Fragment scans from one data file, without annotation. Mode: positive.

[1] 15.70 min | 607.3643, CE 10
# m/z	rel. int.
178.2283	3
547.3323	100

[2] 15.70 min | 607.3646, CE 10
# m/z	rel. int.
547.3324	100
607.3699	5

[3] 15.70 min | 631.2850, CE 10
# m/z	rel. int.
57.9630	5
66.0248	4
90.9102	5
92.0716	6
101.9518	5
103.0183	6
184.9669	4
197.8628	5
202.8089	4
204.0016	5
253.0750	5
259.2276	5
295.2180	6
323.0311	7
459.0235	4
481.0535	17
537.3586	5
557.7685	5
585.2790	100

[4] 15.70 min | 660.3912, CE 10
# m/z	rel. int.
114.0664	100
178.2268	4
547.3328	14
660.3906	38

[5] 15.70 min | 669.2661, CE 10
# m/z	rel. int.
82.1083	3
186.0756	9
204.0868	37
236.2147	3
267.0736	6
321.3513	3
366.1208	3
455.9903	3
466.1859	87
569.7710	4
669.2650	100

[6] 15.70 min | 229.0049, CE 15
# m/z	rel. int.
158.9881	17
165.1273	3
182.9993	5
186.9830	13
201.0099	100
206.0112	62
211.1330	3
218.0110	11
220.0264	6
229.0064	10

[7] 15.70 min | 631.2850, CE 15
# m/z	rel. int.
53.9568	4
70.9433	7
77.0748	5
85.9438	4
167.1265	7
178.2269	24
267.0748	7
298.7778	6
323.0319	28
341.0425	13
365.0403	12
372.7498	6
456.3174	7
481.0536	41
497.6623	7
504.3214	7
520.4165	6
555.2540	7
585.2787	100
613.2078	7

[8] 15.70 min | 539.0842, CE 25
# m/z	rel. int.
50.9139	4
76.9372	3
143.0532	4
193.1215	4
219.8896	4
222.8921	4
243.1687	4
283.0946	100
295.1083	4
330.2795	4
393.8940	3
394.8274	3
410.3621	4
459.1268	46

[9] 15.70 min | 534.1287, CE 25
# m/z	rel. int.
137.0598	4
261.1126	100
285.1128	4
341.0693	7

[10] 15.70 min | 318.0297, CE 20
# m/z	rel. int.
131.0481	6
155.0693	4
187.0071	4
205.0179	6
211.9760	8
213.0066	4
215.0023	39
217.9892	17
233.0129	23
249.0417	6
250.0450	3
253.0382	3
253.9869	5
271.9975	13
275.0802	5
277.0029	100
278.0066	6
280.0490	4
295.0135	60
295.0467	7
296.0176	3
318.0303	4

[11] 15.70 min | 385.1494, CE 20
# m/z	rel. int.
170.0604	8
209.0814	10
209.1154	100
325.0975	4
344.0714	7
361.9868	3
385.1498	18

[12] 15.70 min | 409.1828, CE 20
# m/z	rel. int.
111.8608	2
116.8475	2
217.8852	2
231.1011	2
233.1151	10
269.1273	1
288.1282	2
324.7515	2
332.2587	2
343.7599	2
344.2084	2
351.0256	3
370.9323	2
387.9181	2
409.1833	100

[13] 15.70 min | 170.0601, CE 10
# m/z	rel. int.
170.0603	100
170.0947	4

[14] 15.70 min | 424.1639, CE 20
# m/z	rel. int.
156.1850	3
173.0865	3
195.1383	5
231.1021	100
248.1293	4
251.8989	4
255.1022	8
257.2255	3
278.8617	3
299.3389	4
320.9439	3
424.1630	4

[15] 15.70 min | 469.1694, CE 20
# m/z	rel. int.
66.0139	3
73.9013	3
127.9768	5
147.9868	5
170.0601	13
243.8005	5
269.0696	4
273.0996	5
275.1251	43
293.1048	6
293.1354	56
293.1485	51
293.1736	7
317.0444	4
375.3284	5
391.1011	4
428.9714	7
446.9798	10
451.1602	6
469.1728	100

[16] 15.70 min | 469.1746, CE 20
# m/z	rel. int.
84.9648	3
87.8932	3
194.0403	3
230.8755	3
254.7502	3
275.1251	16
293.1029	12
293.1493	100
293.1717	18
377.4596	3
428.9684	3
451.1587	4
469.1747	68

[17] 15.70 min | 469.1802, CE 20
# m/z	rel. int.
102.0438	3
170.0601	5
181.1903	3
247.9894	4
275.1251	17
288.8562	3
293.1028	11
293.1494	100
293.1726	10
295.9518	3
311.1170	4
326.0437	3
348.6522	4
451.1555	5
469.1743	71

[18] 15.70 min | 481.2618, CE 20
# m/z	rel. int.
62.9999	1
93.9398	1
124.1002	1
130.0549	1
150.8762	1
170.0602	2
179.9179	1
200.9901	1
245.1645	4
269.3282	1
287.1759	2
288.1353	2
304.1593	1
305.0666	1
305.1350	2
305.1607	1
349.9155	1
351.0272	2
358.9008	1
369.0375	2
412.9977	6
422.0531	1
431.0070	7
438.9509	1
481.2621	100

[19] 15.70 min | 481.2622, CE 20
# m/z	rel. int.
69.0058	1
83.9904	1
138.9790	2
170.0600	2
190.9510	1
224.8248	2
245.1650	4
262.2923	1
287.1300	2
288.1348	2
351.0279	2
412.9982	5
431.0083	6
481.2623	100

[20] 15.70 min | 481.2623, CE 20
# m/z	rel. int.
153.1969	1
178.2284	2
198.0234	1
242.2683	1
245.1658	2
287.1765	2
298.8538	1
304.1568	2
305.1601	2
341.3947	1
403.3135	1
416.3793	1
425.1247	1
431.0068	2
439.8125	2
454.4627	1
464.1745	1
481.2632	100

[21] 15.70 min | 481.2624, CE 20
# m/z	rel. int.
52.9680	1
53.9839	1
168.1487	1
177.0950	1
194.8357	1
198.0717	1
219.9047	1
244.0014	1
245.1647	1
266.9368	1
272.0227	1
282.9053	2
287.1727	1
291.0894	1
304.1584	2
305.1406	1
395.6711	1
412.9995	3
431.0098	2
481.2629	100

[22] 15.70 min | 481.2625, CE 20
# m/z	rel. int.
112.1136	1
128.9480	2
240.2570	1
269.9276	1
305.1020	2
305.1363	2
305.1596	2
385.0716	2
431.0084	2
481.2630	100

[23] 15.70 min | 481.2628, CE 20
# m/z	rel. int.
51.9432	1
115.0124	2
144.8192	1
178.0310	2
178.2288	2
345.7924	1
359.1423	2
385.3797	2
414.4828	2
481.2627	100

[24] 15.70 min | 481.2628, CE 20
# m/z	rel. int.
99.9212	2
170.0605	2
305.1363	2
305.1589	2
357.3402	2
397.7294	2
431.0080	5
434.8676	2
481.2629	100

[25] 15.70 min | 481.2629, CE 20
# m/z	rel. int.
90.0379	2
104.1114	1
170.0599	5
178.2283	5
185.0975	2
193.0014	2
206.8833	1
245.1646	2
354.4023	2
412.9994	4
431.0080	4
458.9237	2
481.2630	100

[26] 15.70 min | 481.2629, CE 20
# m/z	rel. int.
79.9184	1
110.9156	1
131.9848	1
178.2320	1
224.0524	1
245.1645	2
261.1142	1
279.2381	1
282.9035	1
305.1864	1
322.8024	1
355.1624	1
388.6612	1
403.7407	1
429.0928	1
433.7435	1
434.1698	1
467.1640	1
481.2629	100

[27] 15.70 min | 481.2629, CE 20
# m/z	rel. int.
53.0845	1
55.9018	1
85.9288	2
95.1084	2
170.7914	2
197.1377	2
205.0926	2
226.2786	2
256.8561	2
260.1753	2
348.4030	2
358.4116	3
444.8275	2
481.2631	100

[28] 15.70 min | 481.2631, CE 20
# m/z	rel. int.
96.9320	2
133.9435	2
150.9404	2
305.1028	2
424.0736	2
448.1396	2
481.2630	100

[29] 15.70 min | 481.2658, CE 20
# m/z	rel. int.
88.0551	1
93.8790	2
170.0604	3
178.2248	4
207.8170	2
218.9500	3
395.9201	4
431.0092	6
432.1771	3
458.9223	4
481.2629	100

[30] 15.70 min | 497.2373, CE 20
# m/z	rel. int.
56.0605	2
69.9364	2
71.0047	2
94.9812	2
114.0159	2
140.9151	2
156.1599	1
178.2121	2
242.1897	1
248.2476	1
252.7464	2
259.9893	2
282.2506	2
313.7476	2
321.1685	3
332.9550	2
351.0255	2
407.2721	3
426.8282	1
484.7897	2
494.6664	2
497.2368	100

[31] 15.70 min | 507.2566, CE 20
# m/z	rel. int.
108.9269	6
126.8302	7
149.0264	4
170.0599	14
180.2298	7
202.2602	4
223.7862	7
229.7597	7
282.0618	6
331.1160	15
366.2307	7
368.2596	7
397.6515	7
410.3528	6
507.2564	100

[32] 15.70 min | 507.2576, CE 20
# m/z	rel. int.
71.9208	1
75.1021	1
80.9452	1
100.8520	1
119.0334	2
120.0901	1
170.0600	3
171.1458	1
178.2278	4
185.0421	3
187.9722	2
298.1188	4
313.1419	11
331.1169	2
344.1068	2
401.4348	2
410.6826	2
468.8226	2
507.2568	100

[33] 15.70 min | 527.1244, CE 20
# m/z	rel. int.
65.9871	3
115.1531	3
120.9846	5
152.9405	4
163.0481	6
170.0604	89
178.2260	7
217.0061	3
283.0392	63
283.0865	7
301.0500	76
319.0611	18
337.1755	5
358.0714	69
368.6572	4
376.0801	22
406.1414	9
413.1561	5
441.0792	6
444.0423	5
446.7650	5
452.0933	17
467.5683	5
470.1023	7
483.1348	9
527.1246	100

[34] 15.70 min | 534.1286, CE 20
# m/z	rel. int.
178.2253	3
261.1126	100
285.1134	4
341.0692	14
358.1274	4
401.1253	3

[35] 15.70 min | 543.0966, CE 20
# m/z	rel. int.
114.0667	4
118.9641	4
140.0480	4
170.0603	100
205.9284	4
227.0817	26
232.2394	5
267.7462	4
275.1425	4
289.0567	8
299.0127	5
349.1651	6
367.1147	14
424.0756	12
455.1167	38
463.2446	8
468.0656	14
477.8315	4
479.5370	5
491.6640	4

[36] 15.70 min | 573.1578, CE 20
# m/z	rel. int.
347.0111	5
397.1259	100
573.1575	20

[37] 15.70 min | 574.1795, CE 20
# m/z	rel. int.
170.0601	10
266.1071	100
398.1278	4
574.1813	37

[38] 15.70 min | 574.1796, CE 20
# m/z	rel. int.
210.0804	4
213.1230	4
266.1071	100
272.0433	4
299.6863	4
301.1100	4
351.2253	5
382.4615	4
398.1283	14
409.8235	4
475.8922	4
574.1813	37

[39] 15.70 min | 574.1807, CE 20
# m/z	rel. int.
170.0599	7
178.2274	4
182.0497	4
266.1071	100
398.1277	4
574.1812	34

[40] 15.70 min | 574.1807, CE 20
# m/z	rel. int.
170.0598	7
266.1070	100
398.1295	5
574.1820	30

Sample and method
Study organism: Homo sapiens
Data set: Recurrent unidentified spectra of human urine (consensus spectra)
